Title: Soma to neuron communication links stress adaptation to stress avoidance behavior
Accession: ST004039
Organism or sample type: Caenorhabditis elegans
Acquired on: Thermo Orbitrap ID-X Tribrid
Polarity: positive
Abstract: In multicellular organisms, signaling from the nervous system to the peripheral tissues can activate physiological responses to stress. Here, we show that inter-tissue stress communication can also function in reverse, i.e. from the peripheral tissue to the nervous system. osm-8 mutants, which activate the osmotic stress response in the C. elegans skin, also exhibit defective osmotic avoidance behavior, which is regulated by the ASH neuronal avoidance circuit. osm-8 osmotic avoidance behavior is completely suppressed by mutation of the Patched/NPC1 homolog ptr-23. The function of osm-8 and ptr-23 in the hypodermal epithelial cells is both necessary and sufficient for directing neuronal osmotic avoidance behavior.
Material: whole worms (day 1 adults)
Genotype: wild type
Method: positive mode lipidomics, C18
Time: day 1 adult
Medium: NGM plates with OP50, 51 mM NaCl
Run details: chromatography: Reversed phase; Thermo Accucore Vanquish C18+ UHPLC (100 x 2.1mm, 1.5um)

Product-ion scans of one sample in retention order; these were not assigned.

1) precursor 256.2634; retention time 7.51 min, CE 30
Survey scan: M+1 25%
[
62.4183 <0.13>
68.5791 <0.14>
153.0003 <0.12>
193.1231 <0.13>
194.2712 <0.14>
256.2623 <1.00>
]

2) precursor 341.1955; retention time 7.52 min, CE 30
[
53.3136 <0.97>
59.1811 <0.88>
60.0418 <0.91>
63.6262 <1.00>
84.1973 <0.94>
87.6820 <0.85>
90.1374 <0.84>
193.8241 <0.87>
]

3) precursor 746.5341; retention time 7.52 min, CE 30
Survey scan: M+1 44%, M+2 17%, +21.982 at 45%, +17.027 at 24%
[
89.0596 <0.28>
184.0738 <1.00>
325.2753 <0.29>
337.2746 <0.53>
587.5107 <0.32>
605.5137 <0.36>
]

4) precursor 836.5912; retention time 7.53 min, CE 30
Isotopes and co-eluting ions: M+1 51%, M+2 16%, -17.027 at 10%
[
184.0731 <1.00>
778.5386 <0.03>
]

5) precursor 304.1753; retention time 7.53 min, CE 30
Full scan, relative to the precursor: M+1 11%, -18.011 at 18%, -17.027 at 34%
[
104.9645 <0.69>
123.0806 <0.83>
127.9801 <0.72>
210.9884 <1.00>
]

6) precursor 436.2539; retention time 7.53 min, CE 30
[
51.1824 <0.33>
85.7325 <0.36>
125.0152 <0.37>
149.0233 <1.00>
241.6912 <0.39>
315.8899 <0.38>
370.5998 <0.33>
]

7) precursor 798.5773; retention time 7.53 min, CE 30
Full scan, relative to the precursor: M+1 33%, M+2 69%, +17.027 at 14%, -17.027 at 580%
[
86.0961 <0.07>
184.0733 <1.00>
437.3206 <0.03>
686.0102 <0.04>
]

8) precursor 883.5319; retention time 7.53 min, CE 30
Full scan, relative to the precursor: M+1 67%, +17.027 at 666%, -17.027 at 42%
[
146.9818 <0.56>
184.0737 <1.00>
299.8480 <0.48>
339.2885 <0.61>
618.4617 <0.89>
623.5031 <0.51>
839.6005 <0.57>
]

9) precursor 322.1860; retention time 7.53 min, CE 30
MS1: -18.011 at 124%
[
99.5561 <0.97>
115.9745 <0.96>
121.3485 <1.00>
267.6529 <0.93>
]

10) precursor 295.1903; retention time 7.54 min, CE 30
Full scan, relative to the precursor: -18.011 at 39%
[
61.0153 <0.85>
69.9828 <0.85>
80.0382 <1.00>
216.0537 <0.97>
]

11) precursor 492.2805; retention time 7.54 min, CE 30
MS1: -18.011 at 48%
[
62.5910 <0.85>
71.6097 <0.67>
161.7798 <0.76>
174.9475 <0.77>
245.4740 <0.74>
299.4928 <1.00>
375.2680 <0.86>
]

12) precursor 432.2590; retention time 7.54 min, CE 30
[
55.5623 <0.40>
88.1120 <1.00>
176.0871 <0.39>
]

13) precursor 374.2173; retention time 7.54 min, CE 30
[
53.7999 <0.66>
61.6878 <0.67>
63.8644 <0.86>
65.5554 <0.70>
88.1122 <1.00>
107.2269 <0.67>
109.5596 <0.68>
138.8509 <0.78>
286.9340 <0.72>
]

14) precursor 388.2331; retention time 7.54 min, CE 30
[
88.1121 <1.00>
201.0658 <0.41>
264.7640 <0.39>
286.1810 <0.43>
]

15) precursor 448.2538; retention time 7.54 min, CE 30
[
88.1118 <1.00>
118.8533 <0.33>
139.0021 <0.39>
146.8657 <0.37>
]

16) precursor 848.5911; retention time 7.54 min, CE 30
[
184.0734 <1.00>
416.0410 <0.18>
484.8265 <0.16>
587.3570 <0.16>
]

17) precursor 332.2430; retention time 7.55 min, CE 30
[
58.9307 <1.00>
60.2054 <0.80>
64.5242 <0.80>
66.0304 <0.75>
101.3009 <0.80>
101.4659 <0.73>
179.1432 <0.71>
]

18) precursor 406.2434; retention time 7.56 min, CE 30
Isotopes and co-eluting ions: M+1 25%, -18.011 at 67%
[
51.3219 <0.83>
67.3986 <0.79>
68.5259 <0.86>
74.4028 <0.68>
81.5282 <0.72>
116.5810 <0.79>
304.1709 <1.00>
]

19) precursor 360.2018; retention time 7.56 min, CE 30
[
60.1347 <0.79>
63.2682 <1.00>
75.7194 <0.83>
100.0837 <0.69>
128.2284 <0.94>
138.7596 <0.86>
]

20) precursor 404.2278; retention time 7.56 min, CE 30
[
61.0905 <0.93>
66.0546 <1.00>
74.8717 <0.79>
263.9652 <0.87>
]

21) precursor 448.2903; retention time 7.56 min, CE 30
[
51.2729 <0.71>
63.0836 <0.62>
88.1118 <1.00>
163.3826 <0.58>
190.6696 <0.60>
]

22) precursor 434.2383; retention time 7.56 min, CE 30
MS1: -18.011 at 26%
[
74.5584 <0.82>
167.8462 <0.89>
343.1930 <1.00>
405.9206 <0.94>
]

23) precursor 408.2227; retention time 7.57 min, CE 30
[
86.1697 <0.92>
113.4751 <0.89>
177.7420 <0.83>
194.7476 <0.90>
228.8199 <1.00>
]

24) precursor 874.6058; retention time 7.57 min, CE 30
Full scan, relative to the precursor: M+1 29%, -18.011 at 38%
[
99.8770 <0.14>
121.1031 <0.12>
161.0266 <0.11>
184.0730 <1.00>
185.0754 <0.13>
405.1269 <0.11>
478.3550 <0.13>
569.1045 <0.12>
]

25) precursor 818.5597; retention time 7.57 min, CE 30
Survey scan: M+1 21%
[
86.0965 <0.04>
124.9995 <0.03>
184.0732 <1.00>
185.0766 <0.28>
186.0777 <0.15>
]

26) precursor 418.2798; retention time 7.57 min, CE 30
[
51.7904 <0.79>
52.6553 <0.76>
70.1103 <0.80>
105.0014 <0.87>
111.8008 <0.88>
117.6208 <0.89>
124.7625 <0.84>
249.9920 <0.77>
316.8006 <1.00>
]

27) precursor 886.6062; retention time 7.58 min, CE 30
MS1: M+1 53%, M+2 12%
[
184.0732 <1.00>
828.5524 <0.04>
]

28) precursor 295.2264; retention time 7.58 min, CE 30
[
61.4503 <0.92>
86.0543 <0.87>
87.7455 <0.84>
89.9174 <0.89>
151.6106 <1.00>
158.7239 <0.88>
]

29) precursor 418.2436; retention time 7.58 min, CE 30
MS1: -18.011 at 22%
[
106.5745 <0.89>
122.3558 <0.88>
156.6653 <0.91>
235.5754 <0.96>
268.4064 <1.00>
290.4090 <0.99>
]

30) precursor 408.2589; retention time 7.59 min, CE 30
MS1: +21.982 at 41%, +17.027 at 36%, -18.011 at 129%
[
50.7493 <0.98>
54.8849 <0.97>
60.1196 <0.83>
315.6393 <1.00>
]

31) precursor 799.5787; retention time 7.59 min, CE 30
[
86.0966 <0.20>
105.9251 <0.05>
146.9814 <0.54>
184.0732 <0.50>
206.0429 <0.05>
311.2571 <0.06>
595.4705 <0.08>
617.4537 <1.00>
741.4407 <0.26>
]

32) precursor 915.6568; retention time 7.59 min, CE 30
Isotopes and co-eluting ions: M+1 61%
[
184.0732 <1.00>
196.9249 <0.60>
499.4919 <0.54>
]

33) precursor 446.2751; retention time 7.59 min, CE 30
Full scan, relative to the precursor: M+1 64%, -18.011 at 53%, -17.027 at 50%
[
56.7895 <1.00>
58.4271 <0.93>
88.1118 <0.94>
175.5406 <0.86>
238.2972 <0.95>
259.8696 <0.96>
]

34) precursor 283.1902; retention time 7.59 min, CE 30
[
59.7652 <0.78>
78.3121 <0.70>
123.0809 <1.00>
151.8743 <0.84>
200.5222 <0.79>
223.5093 <0.82>
]

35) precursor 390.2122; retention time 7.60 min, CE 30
[
53.5640 <0.11>
53.6252 <0.13>
55.2977 <0.13>
57.5830 <0.12>
76.2059 <0.12>
129.3537 <0.12>
149.0234 <1.00>
181.7649 <0.11>
298.9571 <0.13>
]

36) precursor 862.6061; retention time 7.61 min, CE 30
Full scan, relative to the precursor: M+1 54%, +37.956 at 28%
[
184.0730 <1.00>
257.1395 <0.10>
499.8106 <0.11>
801.3163 <0.12>
]

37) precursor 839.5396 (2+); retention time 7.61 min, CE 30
[
184.0731 <1.00>
185.0778 <0.06>
524.3109 <0.07>
526.3275 <0.09>
634.4910 <0.04>
655.4654 <0.14>
656.4714 <0.43>
667.4708 <0.23>
668.4778 <0.08>
779.4628 <0.05>
780.4702 <0.11>
791.4703 <0.08>
839.5467 <0.11>
850.5313 <0.08>
]

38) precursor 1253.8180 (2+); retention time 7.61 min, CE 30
[
173.9182 <0.06>
184.0732 <1.00>
185.0778 <0.07>
244.9462 <0.07>
470.3353 <0.07>
524.3124 <0.14>
526.3343 <0.12>
534.4785 <0.07>
667.4722 <0.31>
668.4723 <0.13>
791.4622 <0.12>
850.5358 <0.16>
981.4483 <0.07>
1561.4045 <0.09>
]

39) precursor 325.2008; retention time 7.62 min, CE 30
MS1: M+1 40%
[
52.7650 <0.88>
122.4105 <1.00>
136.4946 <0.98>
141.1022 <0.93>
189.6405 <0.89>
203.9548 <0.86>
233.6925 <0.90>
240.6444 <0.90>
]

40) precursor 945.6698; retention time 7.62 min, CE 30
[
184.0732 <1.00>
195.1367 <0.04>
300.0138 <0.08>
301.0105 <0.05>
524.3081 <0.04>
526.3317 <0.06>
527.3417 <0.05>
817.5685 <0.04>
]

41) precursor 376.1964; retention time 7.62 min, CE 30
[
81.7125 <0.95>
115.7890 <0.99>
193.3099 <1.00>
]

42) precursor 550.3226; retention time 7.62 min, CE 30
[
168.1423 <0.99>
223.2279 <1.00>
249.7892 <0.99>
271.9782 <0.82>
]

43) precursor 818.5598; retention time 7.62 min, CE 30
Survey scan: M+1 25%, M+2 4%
[
184.0730 <1.00>
185.0775 <0.30>
186.0788 <0.23>
216.1243 <0.08>
293.6910 <0.07>
372.8368 <0.07>
398.9749 <0.07>
]

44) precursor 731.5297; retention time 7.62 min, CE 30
[
184.0732 <1.00>
264.2438 <0.54>
454.7987 <0.51>
591.5059 <0.70>
657.7179 <0.52>
686.9653 <0.54>
]

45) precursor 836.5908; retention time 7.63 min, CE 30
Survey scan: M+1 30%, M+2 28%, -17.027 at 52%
[
184.0732 <1.00>
778.5326 <0.03>
]

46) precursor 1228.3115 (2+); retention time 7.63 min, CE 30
[
184.0729 <1.00>
485.5989 <0.06>
524.3102 <0.11>
526.3279 <0.07>
526.5280 <0.05>
617.4560 <0.08>
618.4639 <0.06>
667.4699 <0.28>
668.4749 <0.15>
791.4600 <0.13>
828.5471 <0.10>
850.5338 <0.12>
851.5392 <0.09>
]

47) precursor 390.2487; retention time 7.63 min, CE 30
[
54.8601 <0.18>
63.4603 <0.15>
85.4074 <0.15>
102.8452 <0.15>
103.3921 <0.15>
149.0231 <1.00>
384.4565 <0.15>
]

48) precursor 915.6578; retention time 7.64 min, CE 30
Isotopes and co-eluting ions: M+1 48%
[
105.4294 <0.85>
110.8918 <0.89>
158.8421 <1.00>
747.2305 <0.96>
]

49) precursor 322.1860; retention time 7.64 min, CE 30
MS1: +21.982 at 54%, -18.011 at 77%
[
65.4393 <0.91>
99.8810 <1.00>
281.4810 <0.97>
]

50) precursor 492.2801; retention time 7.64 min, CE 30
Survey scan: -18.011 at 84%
[
130.9630 <0.93>
132.0826 <1.00>
237.0016 <0.96>
265.1006 <0.92>
]

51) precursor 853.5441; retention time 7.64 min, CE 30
[
124.9999 <0.04>
146.9821 <0.09>
184.0733 <1.00>
185.0768 <0.12>
198.1792 <0.02>
652.8460 <0.02>
668.4737 <0.04>
669.4781 <0.07>
670.4805 <0.14>
794.4719 <0.02>
]

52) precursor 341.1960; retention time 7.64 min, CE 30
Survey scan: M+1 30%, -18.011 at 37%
[
76.3650 <0.88>
85.6741 <0.83>
101.1431 <1.00>
120.1346 <0.86>
124.8514 <0.83>
135.8244 <0.77>
]

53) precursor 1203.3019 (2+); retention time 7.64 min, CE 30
[
167.1304 <0.12>
184.0728 <1.00>
366.0913 <0.14>
423.2546 <0.13>
540.1266 <0.16>
617.4617 <0.22>
667.4692 <0.20>
]

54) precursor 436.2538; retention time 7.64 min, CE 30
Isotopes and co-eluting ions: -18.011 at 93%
[
51.6361 <0.90>
82.4823 <0.85>
107.2086 <0.83>
170.1937 <1.00>
209.3895 <0.89>
214.9283 <0.92>
391.1685 <0.88>
]

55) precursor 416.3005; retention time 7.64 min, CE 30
[
64.0325 <0.89>
138.8516 <1.00>
193.8250 <0.98>
256.7474 <0.97>
]

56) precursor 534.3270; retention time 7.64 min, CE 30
[
57.6219 <0.88>
64.7873 <0.95>
69.6833 <1.00>
114.2887 <0.87>
247.2894 <0.79>
528.5779 <0.96>
]

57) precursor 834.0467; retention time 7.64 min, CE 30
[
124.9995 <0.06>
184.0732 <1.00>
185.0764 <0.22>
186.0776 <0.28>
187.0813 <0.07>
249.1966 <0.04>
]

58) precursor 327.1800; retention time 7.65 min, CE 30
[
56.0977 <1.00>
58.5426 <0.89>
86.3423 <0.98>
126.5379 <0.96>
136.7431 <0.91>
189.1651 <0.90>
]

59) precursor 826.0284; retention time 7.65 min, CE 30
[
146.9813 <0.14>
184.0730 <1.00>
226.0824 <0.02>
487.5667 <0.02>
534.3099 <0.03>
617.4579 <0.06>
621.4853 <0.03>
643.4727 <0.14>
667.4759 <0.04>
767.4600 <0.05>
]

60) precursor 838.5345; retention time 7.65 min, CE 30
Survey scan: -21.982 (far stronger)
[
146.9816 <0.41>
184.0729 <1.00>
185.0769 <0.06>
269.8638 <0.04>
655.4691 <0.58>
667.4706 <0.06>
779.4647 <0.18>
838.5316 <0.08>
]

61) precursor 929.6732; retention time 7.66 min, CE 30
[
114.1187 <0.37>
184.0739 <1.00>
350.9578 <0.38>
362.7623 <0.37>
378.7279 <0.45>
393.3310 <0.40>
810.2079 <0.42>
]

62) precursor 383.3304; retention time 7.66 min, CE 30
[
53.9320 <0.29>
115.0522 <0.28>
239.2395 <0.33>
383.3309 <1.00>
]

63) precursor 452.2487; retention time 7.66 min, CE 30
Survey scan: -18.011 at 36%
[
89.0591 <0.68>
93.9540 <0.63>
133.0857 <1.00>
166.1548 <0.69>
225.1537 <0.67>
380.0674 <0.70>
450.1269 <0.76>
]

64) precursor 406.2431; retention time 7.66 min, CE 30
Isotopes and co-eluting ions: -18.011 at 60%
[
54.1471 <1.00>
85.8582 <0.72>
116.2779 <0.83>
138.8101 <0.71>
150.9532 <0.80>
191.0354 <0.88>
232.9669 <0.81>
]

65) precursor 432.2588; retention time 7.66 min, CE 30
[
52.3478 <0.77>
71.0599 <0.84>
88.1120 <1.00>
284.5396 <0.84>
]

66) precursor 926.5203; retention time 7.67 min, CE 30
[
99.7337 <0.50>
109.5461 <0.56>
111.5026 <0.55>
115.5163 <0.59>
445.5590 <0.61>
622.2759 <0.69>
866.4977 <0.78>
926.5267 <1.00>
]

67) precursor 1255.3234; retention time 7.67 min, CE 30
[
146.9822 <0.12>
184.0734 <1.00>
185.0759 <0.14>
193.9674 <0.11>
286.7417 <0.11>
484.2488 <0.10>
501.6709 <0.11>
510.0982 <0.11>
524.3215 <0.13>
526.3303 <0.24>
668.4752 <0.15>
669.4852 <0.12>
720.6677 <0.13>
848.2984 <0.12>
]

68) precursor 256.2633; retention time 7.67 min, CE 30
[
51.2974 <0.21>
62.3001 <0.20>
68.6400 <0.21>
71.9379 <0.19>
92.3961 <0.21>
195.6205 <0.24>
205.0301 <0.24>
256.2618 <1.00>
]

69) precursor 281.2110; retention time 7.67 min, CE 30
[
95.7212 <0.99>
101.4226 <0.98>
120.9956 <1.00>
140.1852 <1.00>
]

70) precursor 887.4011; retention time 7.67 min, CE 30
[
184.0732 <1.00>
185.0766 <0.05>
828.5516 <0.03>
829.5638 <0.02>
]

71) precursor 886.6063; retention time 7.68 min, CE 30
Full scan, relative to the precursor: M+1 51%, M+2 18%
[
184.0732 <1.00>
828.5500 <0.05>
]

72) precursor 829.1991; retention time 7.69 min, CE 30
[
124.9996 <0.02>
184.0734 <1.00>
185.0766 <0.04>
]

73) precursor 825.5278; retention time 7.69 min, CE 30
[
146.9820 <0.20>
184.0732 <1.00>
185.0767 <0.08>
264.9295 <0.04>
617.4556 <0.05>
643.4692 <0.14>
767.4553 <0.06>
]

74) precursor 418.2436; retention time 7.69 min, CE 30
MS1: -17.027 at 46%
[
69.4108 <0.87>
117.4152 <0.91>
136.3464 <0.87>
190.2655 <0.90>
230.5548 <0.89>
254.8009 <0.93>
274.7407 <1.00>
381.4715 <0.90>
]

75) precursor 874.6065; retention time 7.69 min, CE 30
[
99.0365 <0.14>
137.1412 <0.09>
184.0726 <1.00>
362.2805 <0.12>
473.3818 <0.11>
831.3842 <0.11>
]

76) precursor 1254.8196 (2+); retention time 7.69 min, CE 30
[
178.5263 <0.08>
184.0731 <1.00>
185.0773 <0.15>
186.5349 <0.08>
524.3152 <0.15>
526.3282 <0.22>
667.4738 <0.30>
668.4736 <0.27>
791.4576 <0.10>
829.5573 <0.11>
850.5381 <0.11>
1550.4381 <0.10>
1586.1975 <0.12>
]

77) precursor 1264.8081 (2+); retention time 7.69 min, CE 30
[
184.0735 <0.16>
191.4462 <0.10>
241.4155 <0.09>
242.2364 <0.10>
408.6811 <0.10>
460.4408 <0.09>
667.4698 <1.00>
668.4747 <0.38>
791.4612 <0.47>
850.5348 <0.44>
851.5318 <0.20>
1331.4486 <0.11>
2241.4839 <0.10>
]

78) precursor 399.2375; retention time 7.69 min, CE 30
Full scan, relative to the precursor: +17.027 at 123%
[
50.0414 <0.81>
58.8457 <1.00>
67.5913 <0.80>
70.2847 <0.85>
70.6675 <0.75>
77.4131 <0.80>
78.4146 <0.84>
103.1676 <0.81>
259.6518 <0.96>
]

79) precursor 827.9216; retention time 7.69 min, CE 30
[
184.0733 <1.00>
]

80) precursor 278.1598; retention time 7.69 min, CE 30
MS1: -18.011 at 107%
[
115.0749 <0.61>
129.0543 <0.38>
149.0236 <1.00>
151.1633 <0.37>
]

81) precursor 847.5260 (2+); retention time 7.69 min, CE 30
[
184.0732 <1.00>
207.1237 <0.15>
218.2268 <0.15>
524.3146 <0.50>
525.3217 <0.19>
526.3315 <0.43>
527.3251 <0.15>
534.9792 <0.15>
606.1537 <0.19>
1109.6779 <0.16>
1130.7329 <0.18>
]

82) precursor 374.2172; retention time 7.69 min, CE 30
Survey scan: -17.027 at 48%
[
56.1489 <0.88>
69.0947 <0.73>
83.6932 <0.95>
91.8254 <0.86>
101.1077 <1.00>
130.6611 <0.91>
150.5334 <0.77>
]

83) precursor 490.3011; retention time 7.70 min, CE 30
[
54.0663 <0.90>
83.9067 <1.00>
183.8244 <0.96>
235.0485 <0.95>
]

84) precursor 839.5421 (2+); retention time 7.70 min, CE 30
[
184.0731 <1.00>
185.0776 <0.07>
524.3109 <0.07>
526.3275 <0.04>
655.4720 <0.08>
656.4727 <0.24>
667.4718 <0.26>
668.4733 <0.09>
780.4654 <0.08>
791.4727 <0.06>
828.5471 <0.04>
839.5433 <0.09>
850.5342 <0.08>
851.5345 <0.05>
]

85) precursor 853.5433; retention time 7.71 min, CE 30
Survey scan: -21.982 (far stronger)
[
184.0731 <1.00>
]

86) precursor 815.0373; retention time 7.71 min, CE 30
[
86.0963 <0.07>
91.0540 <0.04>
93.0696 <0.05>
119.0850 <0.03>
140.0102 <0.03>
146.9823 <0.07>
170.0581 <0.09>
184.0730 <1.00>
185.0741 <0.04>
253.2673 <0.03>
430.8044 <0.03>
524.3129 <0.04>
645.4860 <0.11>
646.4791 <0.04>
]

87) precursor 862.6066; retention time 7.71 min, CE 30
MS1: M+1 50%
[
125.0000 <0.03>
184.0525 <0.04>
184.0732 <1.00>
504.7762 <0.03>
631.3837 <0.03>
763.4211 <0.03>
804.5620 <0.06>
]

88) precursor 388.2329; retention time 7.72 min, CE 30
[
69.2123 <0.52>
70.1052 <0.46>
87.9421 <0.49>
88.1120 <1.00>
98.8078 <0.51>
270.4617 <0.57>
]

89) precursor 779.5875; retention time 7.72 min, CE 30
[
86.0962 <0.03>
124.9995 <0.02>
184.0733 <1.00>
185.0765 <0.13>
]

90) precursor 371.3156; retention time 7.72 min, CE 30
[
51.5715 <0.91>
62.9620 <0.95>
65.2761 <0.85>
67.7710 <0.86>
88.3855 <1.00>
250.1625 <0.88>
287.4959 <0.86>
]

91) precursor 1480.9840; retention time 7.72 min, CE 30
[
184.0729 <1.00>
184.0914 <0.13>
192.2203 <0.10>
380.2520 <0.13>
]
